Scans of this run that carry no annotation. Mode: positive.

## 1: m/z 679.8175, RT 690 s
- 365.140 <999>
- 337.108 <540>
- 677.127 <280>
- 677.463 <231>
- 366.142 <211>
- 676.796 <198>
- 338.112 <139>
- 677.526 <119>
- 447.295 <103>
- 677.801 <74>
- 409.271 <69>
- 505.343 <65>
- 438.292 <63>
- 467.315 <61>

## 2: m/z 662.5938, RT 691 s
- 662.593 <999>
- 319.192 <411>
- 659.525 <174>
- 660.533 <93>
- 320.195 <71>
- 380.332 <38>
- 438.293 <34>
- 409.269 <31>
- 347.220 <28>
- 380.249 <27>
- 226.956 <27>
- 355.263 <26>
- 467.318 <25>
- 496.341 <23>

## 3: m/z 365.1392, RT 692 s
- 365.138 <999>
- 90.976 <219>
- 158.966 <133>
- 243.100 <65>
- 226.951 <59>
- 363.215 <37>
- 105.037 <34>
- 161.023 <20>

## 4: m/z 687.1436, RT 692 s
- 687.143 <999>
- 685.440 <30>
- 667.462 <15>
- 667.796 <12>
- 668.132 <7>
- 685.538 <7>
- 438.287 <6>
- 409.272 <6>
- 377.310 <6>

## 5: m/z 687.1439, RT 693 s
- 687.144 <999>
- 685.443 <17>
- 667.795 <7>
- 685.541 <6>
- 467.317 <6>
- 667.460 <6>
- 668.131 <5>
- 321.245 <5>
- 679.467 <5>

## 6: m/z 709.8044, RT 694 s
- 687.143 <999>
- 686.809 <976>
- 687.478 <654>
- 687.812 <298>
- 365.141 <229>
- 688.143 <137>
- 707.494 <111>
- 366.141 <60>
- 688.484 <44>

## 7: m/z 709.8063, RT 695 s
- 687.143 <999>
- 686.809 <910>
- 687.478 <646>
- 687.813 <322>
- 365.139 <204>
- 688.146 <117>
- 707.497 <90>
- 366.142 <44>

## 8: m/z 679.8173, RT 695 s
- 365.140 <999>
- 337.109 <534>
- 366.144 <219>
- 438.290 <175>
- 409.272 <145>
- 467.315 <143>
- 677.609 <110>
- 677.463 <100>
- 677.513 <98>
- 369.241 <97>
- 447.297 <97>
- 389.253 <93>
- 467.817 <93>
- 338.110 <89>

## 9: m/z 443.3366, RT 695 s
- 443.337 <999>
- 389.172 <80>
- 179.070 <47>
- 259.038 <43>
- 441.323 <39>
- 333.109 <33>
- 315.103 <26>
- 337.111 <17>
- 90.979 <17>

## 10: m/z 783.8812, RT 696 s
- 783.882 <999>
- 780.530 <59>
- 781.596 <47>
- 780.591 <35>
- 780.778 <31>
- 226.954 <22>
- 781.541 <18>
- 780.209 <16>
- 781.032 <15>
- 764.851 <13>
- 486.289 <13>
- 782.298 <13>
- 780.028 <12>
- 686.805 <12>

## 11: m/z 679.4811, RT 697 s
- 365.139 <999>
- 337.108 <415>
- 366.141 <221>
- 438.289 <182>
- 467.312 <171>
- 369.244 <161>
- 677.601 <140>
- 409.270 <130>
- 447.298 <125>
- 338.114 <118>
- 496.333 <106>
- 677.516 <97>
- 525.351 <96>
- 313.202 <96>

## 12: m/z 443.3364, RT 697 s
- 443.338 <999>
- 315.100 <53>
- 259.035 <36>
- 441.320 <35>
- 389.175 <30>
- 179.070 <28>
- 333.109 <20>

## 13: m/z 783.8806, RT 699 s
- 783.881 <999>
- 780.584 <52>
- 780.547 <42>
- 781.596 <38>
- 781.283 <19>
- 780.280 <18>
- 525.358 <17>
- 496.327 <15>
- 497.328 <14>
- 782.310 <13>
- 467.316 <13>
- 769.523 <12>
- 780.031 <11>
- 782.027 <11>

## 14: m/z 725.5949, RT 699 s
- 725.595 <999>
- 723.577 <55>
- 687.135 <42>
- 401.235 <39>
- 686.808 <33>
- 709.736 <27>
- 687.476 <26>
- 722.622 <26>
- 685.439 <25>
- 721.991 <19>
- 687.812 <18>
- 722.492 <15>
- 706.158 <14>
- 587.510 <14>

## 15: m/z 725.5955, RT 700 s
- 725.595 <999>
- 723.577 <50>
- 401.235 <46>
- 687.143 <41>
- 686.810 <31>
- 706.158 <26>
- 687.477 <23>
- 685.437 <23>
- 706.491 <19>
- 722.622 <19>
- 686.441 <15>
- 723.998 <13>
- 588.539 <13>
- 710.480 <12>

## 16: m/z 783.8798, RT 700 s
- 783.880 <999>
- 780.586 <64>
- 781.597 <46>
- 780.529 <30>
- 226.955 <20>
- 780.777 <20>
- 497.331 <19>
- 498.326 <19>
- 687.143 <16>
- 780.276 <15>
- 782.292 <13>
- 438.293 <13>
- 687.473 <12>
- 380.247 <11>

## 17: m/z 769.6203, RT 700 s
- 769.622 <999>
- 226.953 <129>
- 767.593 <50>
- 362.931 <37>
- 430.921 <26>
- 766.516 <23>
- 158.966 <21>
- 768.027 <18>
- 283.266 <12>
- 766.188 <11>
- 765.900 <10>
- 226.907 <9>
- 687.468 <9>
- 766.796 <9>

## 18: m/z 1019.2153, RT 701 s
- 1019.219 <999>
- 1017.670 <20>
- 226.956 <12>
- 1017.342 <12>
- 447.286 <10>
- 1015.735 <10>

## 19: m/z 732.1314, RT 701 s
- 687.142 <999>
- 686.808 <837>
- 687.477 <636>
- 730.495 <563>
- 730.165 <368>
- 729.569 <320>
- 687.808 <310>
- 730.570 <182>
- 706.488 <157>
- 706.147 <135>
- 728.599 <122>
- 688.150 <106>
- 728.557 <104>
- 226.956 <82>

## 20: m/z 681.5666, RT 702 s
- 681.567 <999>
- 365.137 <492>
- 337.107 <238>
- 438.293 <130>
- 467.315 <129>
- 409.271 <97>
- 389.253 <95>
- 679.465 <91>
- 366.142 <90>
- 679.558 <88>
- 380.249 <83>
- 447.297 <82>
- 496.332 <82>
- 525.353 <64>

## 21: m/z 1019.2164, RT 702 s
- 1019.216 <999>
- 1017.663 <27>
- 686.817 <12>
- 1016.731 <11>
- 679.457 <10>

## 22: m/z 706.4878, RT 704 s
- 687.141 <999>
- 686.805 <921>
- 687.476 <527>
- 706.488 <450>
- 687.810 <228>
- 365.139 <161>
- 688.144 <96>
- 226.954 <63>

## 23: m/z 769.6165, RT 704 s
- 769.620 <999>
- 226.952 <136>
- 767.586 <40>
- 362.927 <36>
- 767.532 <34>
- 766.579 <24>
- 158.965 <21>
- 767.785 <20>
- 430.920 <18>
- 766.539 <18>
- 768.031 <16>
- 687.125 <13>
- 766.496 <11>
- 767.257 <9>

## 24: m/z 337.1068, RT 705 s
- 337.107 <999>
- 335.185 <231>
- 132.988 <28>

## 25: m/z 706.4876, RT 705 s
- 706.488 <999>
- 686.806 <923>
- 687.142 <896>
- 687.476 <523>
- 687.812 <240>
- 365.138 <177>
- 226.953 <106>
- 688.144 <80>

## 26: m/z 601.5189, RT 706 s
- 601.518 <999>
- 226.954 <154>
- 599.473 <104>
- 259.131 <82>
- 158.966 <78>
- 333.279 <60>
- 319.259 <43>
- 90.979 <39>
- 598.501 <35>
- 473.301 <32>
- 473.330 <31>
- 598.572 <28>
- 264.271 <25>
- 598.455 <25>

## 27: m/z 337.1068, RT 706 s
- 337.107 <999>
- 335.185 <163>
- 335.222 <31>
- 130.990 <23>

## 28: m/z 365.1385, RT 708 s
- 365.138 <999>
- 90.977 <306>
- 158.965 <256>
- 226.954 <86>
- 243.097 <49>
- 363.220 <27>
- 106.037 <23>

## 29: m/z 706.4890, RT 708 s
- 706.489 <999>
- 686.807 <246>
- 687.142 <221>
- 687.477 <120>
- 365.137 <85>
- 687.809 <54>
- 226.952 <44>
- 703.553 <23>
- 688.142 <19>
- 366.143 <13>
- 704.571 <13>
- 158.966 <11>
- 409.273 <10>

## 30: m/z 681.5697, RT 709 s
- 681.566 <999>
- 365.138 <216>
- 337.108 <95>
- 366.142 <45>
- 679.560 <26>
- 409.270 <22>
- 678.594 <20>
- 679.458 <15>
- 317.176 <14>
- 338.110 <14>
- 438.291 <13>
- 389.247 <12>
- 447.296 <11>
- 371.245 <11>

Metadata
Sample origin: Homo sapiens
Mass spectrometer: impact
Material: feces
Clinical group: type 1 diabetes
Method: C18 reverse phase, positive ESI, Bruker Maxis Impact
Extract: methanol-water (1:1)
Dataset: SEED Grants - - Fecal
